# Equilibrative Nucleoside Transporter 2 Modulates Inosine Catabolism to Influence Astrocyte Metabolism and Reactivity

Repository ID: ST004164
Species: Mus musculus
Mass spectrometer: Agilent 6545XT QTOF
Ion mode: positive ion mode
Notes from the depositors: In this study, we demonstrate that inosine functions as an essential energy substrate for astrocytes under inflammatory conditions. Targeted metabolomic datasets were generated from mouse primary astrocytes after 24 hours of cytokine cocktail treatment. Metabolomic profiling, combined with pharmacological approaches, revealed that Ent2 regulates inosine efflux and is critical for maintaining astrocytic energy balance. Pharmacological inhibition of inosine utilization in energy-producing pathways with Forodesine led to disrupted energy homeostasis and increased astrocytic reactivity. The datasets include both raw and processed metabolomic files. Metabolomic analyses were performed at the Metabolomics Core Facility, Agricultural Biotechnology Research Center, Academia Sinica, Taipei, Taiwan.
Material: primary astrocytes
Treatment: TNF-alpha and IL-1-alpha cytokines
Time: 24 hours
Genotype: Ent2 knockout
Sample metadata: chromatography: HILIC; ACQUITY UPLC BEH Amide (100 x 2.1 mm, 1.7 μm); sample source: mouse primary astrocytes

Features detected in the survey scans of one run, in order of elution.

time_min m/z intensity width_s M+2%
5.02 426.047 9.9e2 3 -
5.02 386.025 8.1e2 3 -
5.02 370.052 6.8e2 4 -
5.02 322.259 6.5e2 24 -
5.02 142.142 6.3e2 33 -
5.02 408.007 5.3e2 3 -
5.02 157.169 3.3e2 10 -
5.03 423.981 5.1e2 2 -
5.03 119.035 4.4e2 2 -
5.03 82.065 1.0e3 80 -
5.04 515.154 6.1e2 4 -
5.04 204.226 5.4e2 56 -
5.05 144.927 1.1e3 25 -
5.06 99.099 6.1e2 67 -
5.06 213.208 3.5e2 10 -
5.06 112.076 3.2e2 10 -
5.08 99.081 1.2e3 53 -
5.08 156.149 8.3e2 54 -
5.09 320.218 7.1e2 8 -
5.09 437.302 4.8e2 25 -
5.09 333.195 4.7e2 3 -
5.09 140.126 4.1e2 11 -
5.09 121.040 2.7e2 9 -
5.10 705.980 4.4e2 3 -
5.10 402.096 4.0e2 4 -
5.11 630.069 1.4e3 4 -
5.11 683.999 8.1e2 4 -
5.11 138.055 5.5e2 2 -
5.11 169.085 4.3e2 9 -
5.11 119.088 2.8e2 11 -
5.12 668.024 1.2e3 3 -
5.12 375.098 1.1e3 5 -
5.12 186.075 6.3e2 3 -
5.12 446.134 4.9e2 4 -
5.12 156.077 3.5e2 2 -
5.12 652.051 3.4e2 3 -
5.12 686.095 3.0e2 2 -
5.12 100.076 2.9e2 4 -
5.13 123.055 9.7e2 5 -
5.13 111.080 6.1e2 43 -
5.13 702.070 3.7e2 2 -
5.13 155.070 3.4e2 6 -
5.13 115.076 3.4e2 13 -
5.13 195.138 2.9e2 4 -
5.13 86.060 7.5e2 38 -
5.13 59.061 6.5e2 11 -
5.13 104.071 5.4e2 6 -
5.13 78.985 5.2e2 29 -
5.13 429.239 4.5e2 42 -
5.13 139.075 4.3e2 24 -
5.13 101.060 4.1e2 12 -
5.13 109.064 3.7e2 2 -
5.13 152.070 3.7e2 4 -
5.13 128.070 3.4e2 7 -
5.13 102.055 3.2e2 8 -
5.14 212.842 8.2e2 4 -
5.14 196.868 6.5e2 3 -
5.14 427.376 4.1e2 5 -
5.14 180.895 3.5e2 2 -
5.14 95.060 3.5e2 6 -
5.14 108.080 2.8e2 5 -
5.16 124.076 4.3e2 2 -
5.16 139.051 4.0e2 23 -
5.16 90.110 3.2e2 14 -
5.17 165.054 3.7e2 6 -
5.18 75.092 3.9e2 5 -
5.18 144.927 9.2e2 5 -
5.18 109.101 4.7e2 53 -
5.18 162.899 4.3e2 4 -
5.18 298.813 4.2e2 4 -
5.18 266.865 3.0e2 4 -
5.19 282.839 4.8e2 4 -
5.19 94.930 4.4e2 4 -
5.19 338.805 4.3e2 4 -
5.19 139.095 2.5e2 4 -
5.20 103.955 5.3e2 24 -
5.20 354.779 2.7e2 4 -
5.21 130.142 1.2e3 7 -
5.21 107.086 3.7e2 9 -
5.21 157.169 3.6e2 4 -
5.23 384.980 8.6e2 2 -
5.23 167.107 5.2e2 64 -
5.23 251.161 2.7e2 3 -
5.24 511.095 8.2e2 4 -
5.24 325.043 7.1e2 2 -
5.25 375.098 1.2e3 11 -
5.25 527.068 1.1e3 4 -
5.25 490.225 6.6e2 2 -
5.25 446.134 4.9e2 8 -
5.26 700.147 5.0e2 2 -
5.26 483.016 3.7e2 3 -
5.27 194.033 1.6e3 2 -
5.27 672.068 1.2e3 2 -
5.27 656.094 1.1e3 2 -
5.27 98.000 8.1e2 2 -
5.27 314.056 6.2e2 2 -
5.27 87.055 5.4e2 2 -
5.27 348.070 4.4e2 4 -
5.27 115.075 3.9e2 8 -
5.27 337.141 2.5e2 5 -
5.28 184.073 7.8e2 5 -
5.28 227.125 5.3e2 2 -
5.28 694.050 4.6e2 2 -
5.28 156.077 2.6e2 4 -
5.28 564.082 1.0e3 2 -
5.28 548.107 7.0e2 2 -
5.28 269.944 5.7e2 3 -
5.28 253.970 4.6e2 3 -
5.28 182.081 4.0e2 11 -
5.28 427.377 3.5e2 6 -
5.28 100.076 3.4e2 9 -
5.28 174.896 2.9e2 3 -
5.29 250.093 1.2e3 5 -
5.29 298.096 4.9e2 6 -
5.29 170.033 4.7e2 3 -
5.30 212.851 5.0e2 4 -
5.30 463.317 4.9e2 58 -
5.30 196.878 4.8e2 5 -
5.30 402.096 3.5e2 9 -
5.32 176.875 1.0e3 5 -
5.32 79.054 5.1e2 29 -
5.32 113.060 4.0e2 20 -
5.32 359.124 3.2e2 8 -
5.33 362.014 7.5e2 2 -
5.33 113.115 6.2e2 5 -
5.33 213.207 3.0e2 6 -
5.33 465.333 2.8e2 5 -
5.33 324.059 1.6e3 3 -
5.33 447.067 1.2e3 3 -
5.33 112.051 1.1e3 4 -
5.33 346.041 6.7e2 3 -
5.33 111.080 5.2e2 17 -
5.33 109.076 4.8e2 77 -
5.34 97.028 1.2e3 4 -
5.34 58.065 1.2e3 8 -
5.34 424.965 9.7e2 4 -
5.34 282.100 6.0e2 10 -
5.34 430.972 5.1e2 3 -
5.34 357.123 5.0e2 4 -
5.34 102.056 4.7e2 10 -
5.34 99.044 4.3e2 28 -
5.34 484.902 3.2e2 2 -
5.35 349.053 1.3e3 3 -
5.35 446.947 5.7e2 3 -
5.35 199.143 4.4e2 3 -
5.35 157.170 3.6e2 5 -
5.35 140.126 3.1e2 5 -
5.36 408.991 1.2e3 4 -
5.36 393.018 4.2e2 3 -
5.36 155.070 3.4e2 11 -
5.36 468.929 3.0e2 2 -
5.37 160.901 1.5e3 6 -
5.37 142.142 5.3e2 5 -
5.37 178.873 3.0e2 5 -
5.37 462.920 3.0e2 2 -
5.38 159.168 9.8e2 51 -
5.38 144.927 5.9e2 5 -
5.38 95.060 3.0e2 9 -
5.38 116.071 8.5e2 6 -
5.38 116.107 8.3e2 39 -
5.38 59.061 5.6e2 7 -
5.38 122.081 5.2e2 12 -
5.38 109.064 3.6e2 5 -
5.39 201.102 6.0e2 46 -
5.39 427.377 3.3e2 4 -
5.39 153.091 3.0e2 4 -
5.40 258.110 1.5e3 2 -
5.40 156.042 7.1e2 2 -
5.40 294.854 7.0e2 4 -
5.40 77.038 5.3e2 84 -
5.40 121.101 4.8e2 33 -
5.41 174.896 1.0e3 7 -
5.41 278.879 5.2e2 3 -
5.43 158.922 6.3e2 9 -
5.43 103.955 4.8e2 18 -
5.44 280.964 6.8e2 5 -
5.44 416.859 5.8e2 5 -
5.44 116.011 3.8e2 2 -
5.44 302.923 3.6e2 4 -
5.45 400.899 6.2e2 5 -
5.45 454.814 4.4e2 5 -
5.45 256.898 3.2e2 6 -
5.47 356.075 6.1e2 3 -
5.48 450.018 1.1e3 3 -
5.48 348.070 7.6e2 6 -
5.48 512.039 4.5e2 3 -
5.48 590.240 3.1e2 3 -
5.49 465.991 1.7e3 3 -
5.50 247.094 3.0e2 2 -
5.51 142.947 5.1e2 10 -
5.53 324.059 6.9e2 3 -
5.54 321.000 7.3e2 4 -
5.54 120.966 5.3e2 5 -
5.55 164.008 1.6e3 5 -
5.55 305.027 1.2e3 4 -
5.55 424.064 4.1e2 2 -
5.55 299.940 3.5e2 5 -
5.56 283.045 1.4e3 3 -
5.57 532.185 7.1e2 2 -
5.57 342.982 4.3e2 4 -
5.57 427.377 3.7e2 13 -
5.58 201.102 7.2e2 11 -
5.58 109.101 5.0e2 13 -
5.58 217.938 6.6e2 8 -
5.58 124.076 4.6e2 5 -
5.58 101.060 3.7e2 11 -
5.58 123.055 3.5e2 9 -
5.58 102.056 2.7e2 5 -
5.59 111.080 4.8e2 12 -
5.59 91.054 3.9e2 13 -
5.59 277.103 3.9e2 2 -
5.59 148.060 3.7e2 3 -
5.59 115.076 3.6e2 6 -
5.60 201.964 1.3e3 7 -
5.60 185.990 4.5e2 8 -
5.61 211.038 8.4e2 2 -
5.61 79.054 4.4e2 8 -
5.61 121.064 3.6e2 5 -
5.61 250.987 3.4e2 12 -
5.62 84.045 1.1e3 10 -
5.62 130.050 8.2e2 5 -
5.62 399.346 6.2e2 16 -
5.62 322.070 5.6e2 2 -
5.62 378.036 5.3e2 2 -
5.62 152.057 4.2e2 3 -
5.62 121.101 4.1e2 14 -
5.62 125.071 3.9e2 11 -
5.62 362.062 3.7e2 2 -
5.63 346.126 6.6e2 4 -
5.63 138.066 4.8e2 13 -
5.63 165.054 4.3e2 7 -
5.63 182.081 4.2e2 13 -
5.63 127.075 4.0e2 11 -
5.63 155.070 3.4e2 6 -
5.63 55.054 3.3e2 6 -
5.63 425.362 3.1e2 7 -
5.63 112.076 2.6e2 3 -
5.64 223.977 9.7e2 20 -
5.64 93.070 7.8e2 80 -
5.64 109.064 5.6e2 9 -
5.64 86.060 4.9e2 11 -
5.64 128.070 4.2e2 6 -
5.64 158.922 4.2e2 5 -
5.64 139.075 3.9e2 12 -
5.64 132.076 3.9e2 10 -
5.64 109.076 3.7e2 6 -
5.64 100.076 3.7e2 11 -
5.64 108.080 3.1e2 3 -
5.64 122.081 3.0e2 7 -
5.65 81.070 7.4e2 10 -
5.65 414.811 3.2e2 2 -
5.66 196.877 5.6e2 5 -
5.66 142.948 4.7e2 4 -
5.66 202.179 4.1e2 14 -
5.66 251.982 3.6e2 18 -
5.67 174.896 7.9e2 6 -
5.67 294.854 5.9e2 6 -
5.67 278.880 5.0e2 7 -
5.67 169.086 4.5e2 8 -
5.67 180.904 4.1e2 3 -
5.67 139.051 4.0e2 13 -
5.67 212.851 3.4e2 3 -
5.67 111.044 3.1e2 2 -
5.67 123.117 2.7e2 6 -
5.68 291.130 8.2e2 3 -
5.68 110.071 6.5e2 12 -
5.68 96.080 4.8e2 13 -
5.68 104.071 3.7e2 2 -
5.68 153.138 3.3e2 3 -
5.68 153.091 3.2e2 12 -
5.68 748.296 5.2e2 2 -
5.68 78.985 4.9e2 12 -
5.68 99.044 4.6e2 12 -
5.71 342.017 6.7e2 7 -
5.71 97.028 4.6e2 2 -
5.72 405.008 5.5e2 2 -
5.72 158.951 5.2e2 9 -
5.73 357.961 4.7e2 9 -
5.74 405.095 1.5e3 4 -
5.74 451.141 1.3e3 5 -
5.74 550.204 8.1e2 2 -
5.74 56.049 7.4e2 7 -
5.74 469.152 7.4e2 5 -
5.74 525.052 3.9e2 3 -
5.75 366.053 6.7e2 7 -
5.75 162.955 5.6e2 7 -
5.76 304.097 1.1e3 9 -
5.76 341.988 9.4e2 8 -
5.77 244.039 7.2e2 9 -
5.78 326.013 6.4e2 9 -
5.79 771.882 5.2e2 2 -
5.79 300.006 3.6e2 4 -
5.80 122.097 3.8e2 4 -
5.82 212.851 3.3e2 3 -
5.83 89.108 1.5e3 7 -
5.83 129.139 9.7e2 9 -
5.83 196.877 6.4e2 5 -
5.83 85.084 5.8e2 5 -
5.83 180.904 4.8e2 3 -
5.83 215.223 1.2e3 10 -
5.83 174.896 4.8e2 5 -
5.83 110.096 4.8e2 6 -
5.83 146.165 4.5e2 5 -
5.83 139.051 3.9e2 4 -
5.83 103.086 3.5e2 3 -
5.83 143.154 3.4e2 4 -
5.83 251.982 2.9e2 3 -
5.83 425.362 2.7e2 11 -
5.84 72.081 1.3e3 10 -
5.84 115.123 7.0e2 10 -
5.84 59.060 5.3e2 7 -
5.84 109.076 4.8e2 25 -
5.84 142.948 2.6e2 3 -
5.85 743.084 1.0e3 4 -
5.85 103.955 5.0e2 4 -
5.85 138.066 4.8e2 7 -
5.85 112.112 4.6e2 4 -
5.85 111.080 4.3e2 5 -
5.85 132.077 4.2e2 24 -
5.85 104.071 3.8e2 3 -
5.85 124.076 3.4e2 4 -
5.86 123.055 2.9e2 2 -
5.86 111.044 2.9e2 3 -
5.87 726.151 6.3e2 2 -
5.88 530.984 8.2e2 6 -
5.88 1036.974 6.6e2 4 -
5.89 1014.995 1.5e3 4 -
5.89 182.081 5.7e2 15 -
5.89 82.998 5.2e2 7 -
5.89 1052.949 4.7e2 4 -
5.90 101.060 4.2e2 11 -
5.90 627.947 3.0e2 5 -
5.91 154.086 2.9e2 3 -
5.92 712.190 6.3e2 2 -
5.92 427.377 3.7e2 67 -
5.92 337.141 3.3e2 8 -
5.93 583.913 6.8e2 8 -
5.93 121.101 4.6e2 135 -
5.93 155.070 3.2e2 8 -
5.93 227.116 3.1e2 3 -
5.93 322.077 6.1e2 2 -
5.93 137.097 4.5e2 6 -
5.93 112.051 3.7e2 5 -
5.93 115.076 3.5e2 12 -
5.94 258.110 1.6e3 10 -
5.94 360.032 1.4e3 3 -
5.94 344.058 9.1e2 3 -
5.94 551.964 7.2e2 9 -
5.94 130.050 6.0e2 4 -
5.94 304.065 3.8e2 2 -
5.95 567.938 1.3e3 10 -
5.95 127.075 3.6e2 17 -
5.96 119.088 3.0e2 4 -
5.97 123.117 3.4e2 15 -
5.97 605.893 3.4e2 7 -
5.97 183.102 3.1e2 6 -
5.97 153.091 4.2e2 22 -
5.99 109.051 4.4e2 8 -
5.99 100.076 3.8e2 11 -
6.00 95.060 3.3e2 9 -
6.01 111.044 3.1e2 5 -
6.02 121.064 3.3e2 3 -
6.02 117.073 7.4e2 8 -
6.04 152.057 5.2e2 5 -
6.05 444.030 1.5e3 4 -
6.05 114.103 8.9e2 7 -
6.05 110.071 8.6e2 16 -
6.05 112.088 6.4e2 8 -
6.05 466.012 5.9e2 4 -
6.05 481.986 4.6e2 3 -
6.05 88.076 3.9e2 5 -
6.05 503.967 3.9e2 4 -
6.05 129.102 3.2e2 5 -
6.06 115.087 5.3e2 8 -
6.06 165.054 3.9e2 5 -
6.07 70.066 1.5e3 8 -
6.07 438.117 7.1e2 3 -
6.07 139.051 5.9e2 16 -
6.07 98.060 5.8e2 8 -
6.07 155.070 4.1e2 10 -
6.07 251.981 3.8e2 14 -
6.07 160.901 6.8e2 12 -
6.07 131.128 6.5e2 6 -
6.07 133.098 4.7e2 7 -
6.07 180.904 4.3e2 9 -
6.07 103.086 4.0e2 14 -
6.07 176.875 2.8e2 4 -
6.08 198.197 4.0e2 7 -
6.08 979.147 3.9e2 2 -
6.08 143.154 2.9e2 8 -
6.09 734.864 6.0e2 3 -
6.09 735.115 4.8e2 3 -
6.09 124.086 3.6e2 3 -
6.09 94.065 3.1e2 5 -
6.10 482.270 1.6e3 7 -
6.10 112.112 1.5e3 6 -
6.10 261.174 3.6e2 8 -
6.10 127.098 3.2e2 2 -
6.11 196.877 5.4e2 11 -
6.11 144.113 4.5e2 9 -
